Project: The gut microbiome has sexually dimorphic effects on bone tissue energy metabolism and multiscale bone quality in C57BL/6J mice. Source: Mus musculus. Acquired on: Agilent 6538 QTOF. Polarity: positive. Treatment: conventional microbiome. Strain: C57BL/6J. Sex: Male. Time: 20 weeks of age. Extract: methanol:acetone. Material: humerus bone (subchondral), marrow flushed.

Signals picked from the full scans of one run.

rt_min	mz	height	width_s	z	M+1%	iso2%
15.21	109.987	1.1e3	59	-	-	-
15.21	132.099	9.8e2	18	-	-	-
15.24	220.927	1.5e3	31	-	-	-
15.26	217.103	4.4e3	30	-	-	-
15.26	130.155	1.5e3	10	-	-	-
15.26	148.110	1.3e3	25	-	-	-
15.26	193.991	1.1e3	25	-	-	-
15.28	134.940	1.3e3	37	-	-	-
15.28	126.997	1.2e3	50	-	-	-
15.28	218.910	1.1e3	10	-	-	-
15.30	205.905	1.7e3	42	-	-	-
15.30	425.210	1.4e3	104	-	-	-
15.30	161.977	1.1e3	15	-	-	-
15.30	162.916	1.1e3	10	-	-	-
15.33	130.978	1.7e3	10	-	-	-
15.33	290.938	9.4e2	7	-	-	-
15.35	305.148	1.6e3	11	-	-	-
15.37	158.959	1.6e3	42	-	-	-
15.37	128.948	1.3e3	71	-	-	-
15.37	100.074	1.2e3	31	-	-	-
15.39	291.187	8.4e2	12	-	-	-
15.42	100.939	1.5e3	15	-	-	-
15.42	116.992	1.5e3	5	-	-	-
15.42	297.164	1.2e3	38	-	-	-
15.44	108.077	2.5e3	78	-	-	-
15.44	158.976	1.4e3	12	-	-	-
15.44	117.931	1.3e3	15	-	-	-
15.46	137.962	2.3e3	19	-	-	-
15.46	110.945	1.3e3	12	-	-	-
15.46	166.128	1.2e3	14	-	-	-
15.46	160.176	1.2e3	18	-	-	-
15.46	104.104	1.0e3	18	-	-	-
15.49	111.940	1.5e3	42	-	-	-
15.51	353.263	2.3e3	146	-	-	-
15.51	218.915	1.5e3	74	-	-	-
15.51	142.945	1.5e3	59	-	-	-
15.51	243.936	1.1e3	30	-	-	-
15.55	120.964	3.0e3	40	-	-	-
15.55	126.062	1.3e3	16	-	-	-
15.55	222.895	1.0e3	12	-	-	-
15.55	109.987	9.1e2	19	-	-	-
15.58	126.961	1.4e3	19	-	-	-
15.58	1521.950	1.1e3	80	-	-	-
15.60	105.940	1.8e3	46	-	-	-
15.60	130.982	1.2e3	11	-	-	-
15.62	285.271	2.5e3	22	-	-	-
15.62	120.078	1.2e3	34	-	-	-
15.62	212.140	9.9e2	20	-	-	-
15.64	120.968	2.2e3	11	-	-	-
15.67	137.106	2.4e3	46	-	-	-
15.69	124.152	1.0e3	20	-	-	-
15.73	1521.941	1.1e3	10	-	-	-
15.73	134.940	1.1e3	16	-	-	-
15.73	305.239	8.8e2	20	-	-	-
15.73	123.007	8.4e2	16	-	-	-
15.76	295.188	1.5e3	54	-	-	-
15.76	250.174	9.8e2	14	-	-	-
15.80	141.953	2.3e3	42	-	-	-
15.80	226.901	1.7e3	33	-	-	-
15.80	126.961	1.2e3	18	-	-	-
15.83	100.928	2.6e3	94	-	-	-
15.83	114.955	1.6e3	12	-	-	-
15.83	152.115	1.2e3	25	-	-	-
15.83	162.123	1.0e3	11	-	-	-
15.85	138.101	5.6e3	11	-	-	-
15.85	102.123	1.2e3	14	-	-	-
15.85	102.007	8.5e2	10	-	-	-
15.87	143.995	2.0e3	67	-	-	-
15.89	276.881	1.1e3	14	-	-	-
15.89	117.931	1.1e3	11	-	-	-
15.89	162.916	9.9e2	12	-	-	-
15.92	220.932	1.9e3	59	-	-	-
15.92	288.918	1.4e3	37	-	-	-
15.92	195.909	1.4e3	37	-	-	-
15.94	166.128	1.4e3	25	-	-	-
15.94	215.083	1.3e3	14	-	-	-
15.94	111.940	1.2e3	18	-	-	-
15.94	158.959	1.1e3	8	-	-	-
15.94	121.086	1.0e3	14	-	-	-
15.94	109.987	9.6e2	14	-	-	-
15.96	294.896	2.1e3	172	-	-	-
15.96	193.991	1.7e3	27	-	-	-
15.96	168.946	1.7e3	10	-	-	-
15.96	243.936	1.2e3	19	-	-	-
15.98	102.937	1.2e3	16	-	-	-
15.98	118.991	1.1e3	16	-	-	-
15.98	270.912	1.0e3	19	-	-	-
15.98	124.148	9.0e2	11	-	-	-
16.01	158.972	1.7e3	31	-	-	-
16.03	102.127	1.1e3	40	-	-	-
16.03	134.093	1.0e3	15	-	-	-
16.05	319.219	1.1e3	25	-	-	-
16.05	132.899	1.0e3	25	-	-	-
16.08	126.062	1.6e3	33	-	-	-
16.08	305.148	1.4e3	23	-	-	-
16.08	250.174	1.1e3	11	-	-	-
16.10	130.982	1.2e3	34	-	-	-
16.10	204.884	1.0e3	8	-	-	-
16.12	217.103	3.7e3	22	-	-	-
16.12	214.915	3.2e3	101	-	-	-
16.12	164.992	1.3e3	38	-	-	-
16.12	124.152	9.8e2	8	-	-	-
16.14	138.101	6.4e3	19	-	-	-
16.14	212.140	1.3e3	8	-	-	-
16.14	149.042	1.2e3	10	-	-	-
16.17	305.154	1.7e3	35	-	-	-
16.17	134.940	1.4e3	12	-	-	-
16.17	381.291	1.3e3	196	-	-	-
16.17	276.886	1.3e3	12	-	-	-
16.19	139.002	1.4e3	19	-	-	-
16.19	102.123	1.1e3	12	-	-	-
16.21	267.113	9.2e2	23	-	-	-
16.23	120.968	2.7e3	11	-	-	-
16.23	226.906	1.7e3	11	-	-	-
16.23	1521.953	1.2e3	59	-	-	-
16.23	128.948	1.2e3	40	-	-	-
16.26	195.909	1.2e3	8	-	-	-
16.26	305.239	1.1e3	20	-	-	-
16.26	148.110	1.0e3	10	-	-	-
16.28	158.976	2.1e3	14	-	-	-
16.28	239.234	1.2e3	22	-	-	-
16.28	142.945	1.1e3	26	-	-	-
16.30	164.916	1.1e3	8	-	-	-
16.33	137.962	2.7e3	38	-	-	-
16.33	114.955	2.1e3	19	-	-	-
16.33	102.951	1.3e3	7	-	-	-
16.37	137.106	2.5e3	41	-	-	-
16.37	130.155	1.8e3	61	-	-	-
16.37	256.902	1.3e3	11	-	-	-
16.37	205.905	1.2e3	15	-	-	-
16.37	111.943	1.2e3	15	-	-	-
16.37	100.074	1.0e3	18	-	-	-
16.37	1559.898	9.8e2	16	-	-	-
16.39	217.097	3.6e3	10	-	-	-
16.42	201.883	1.0e3	19	-	-	-
16.44	262.918	1.1e3	26	-	-	-
16.46	160.982	2.6e3	94	-	-	-
16.46	116.973	2.5e3	30	-	-	-
16.46	102.937	1.5e3	12	-	-	-
16.48	217.103	3.2e3	10	-	-	-
16.48	114.088	1.1e3	7	-	-	-
16.48	204.884	9.8e2	15	-	-	-
16.53	214.910	2.8e3	10	-	-	-
16.53	134.940	1.4e3	14	-	-	-
16.53	149.021	9.6e2	14	-	-	-
16.55	111.940	1.3e3	18	-	-	-
16.55	102.123	1.1e3	10	-	-	-
16.57	138.097	5.5e3	30	-	-	-
16.57	353.263	2.9e3	15	-	-	-
16.57	300.910	8.8e2	8	-	-	-
16.60	226.901	1.5e3	37	-	-	-
16.60	276.886	1.1e3	14	-	-	-
16.60	288.918	1.1e3	23	-	-	-
16.60	291.187	1.1e3	20	-	-	-
16.62	161.977	1.9e3	42	-	-	-
16.62	120.949	1.8e3	10	-	-	-
16.62	116.928	1.7e3	129	-	-	-
16.62	289.119	9.4e2	20	-	-	-
16.67	297.164	1.1e3	38	-	-	-
16.69	160.176	1.4e3	42	-	-	-
16.71	220.932	1.8e3	8	-	-	-
16.71	168.946	1.7e3	12	-	-	-
16.71	158.959	1.4e3	44	-	-	-
16.71	148.991	1.3e3	16	-	-	-
16.71	134.093	1.2e3	16	-	-	-
16.71	114.088	1.1e3	19	-	-	-
16.71	105.068	9.3e2	20	-	-	-
16.73	128.948	1.7e3	20	-	-	-
16.73	105.940	1.7e3	16	-	-	-
16.73	102.123	1.4e3	16	-	-	-
16.73	267.113	1.0e3	22	-	-	-
16.73	1543.935	9.9e2	16	-	-	-
16.76	162.916	1.3e3	26	-	-	-
16.76	126.062	1.2e3	20	-	-	-
16.76	212.140	1.1e3	10	-	-	-
16.78	231.905	1.6e3	15	-	-	-
16.78	102.053	1.6e3	31	-	-	-
16.80	132.099	1.2e3	50	-	-	-
16.80	250.174	8.7e2	11	-	-	-
16.82	217.097	4.1e3	16	-	-	-
16.82	137.958	2.8e3	19	-	-	-
16.82	158.976	1.5e3	8	-	-	-
16.85	126.997	1.6e3	19	-	-	-
16.85	130.982	1.6e3	31	-	-	-
16.87	152.115	1.4e3	22	-	-	-
16.87	120.949	1.4e3	7	-	-	-
16.89	305.154	1.5e3	16	-	-	-
16.89	134.940	1.1e3	23	-	-	-
16.92	126.965	1.5e3	35	-	-	-
16.94	114.955	1.8e3	29	-	-	-
16.98	138.101	4.1e3	14	-	-	-
16.98	111.943	1.5e3	38	-	-	-
16.98	231.249	1.2e3	12	-	-	-
17.01	120.078	1.5e3	69	-	-	-
17.01	138.961	1.1e3	7	-	-	-
17.01	105.008	1.0e3	23	-	-	-
17.05	218.915	1.6e3	44	-	-	-
17.05	305.148	1.5e3	11	-	-	-
17.05	126.062	1.3e3	8	-	-	-
17.07	245.095	1.4e3	56	-	-	-
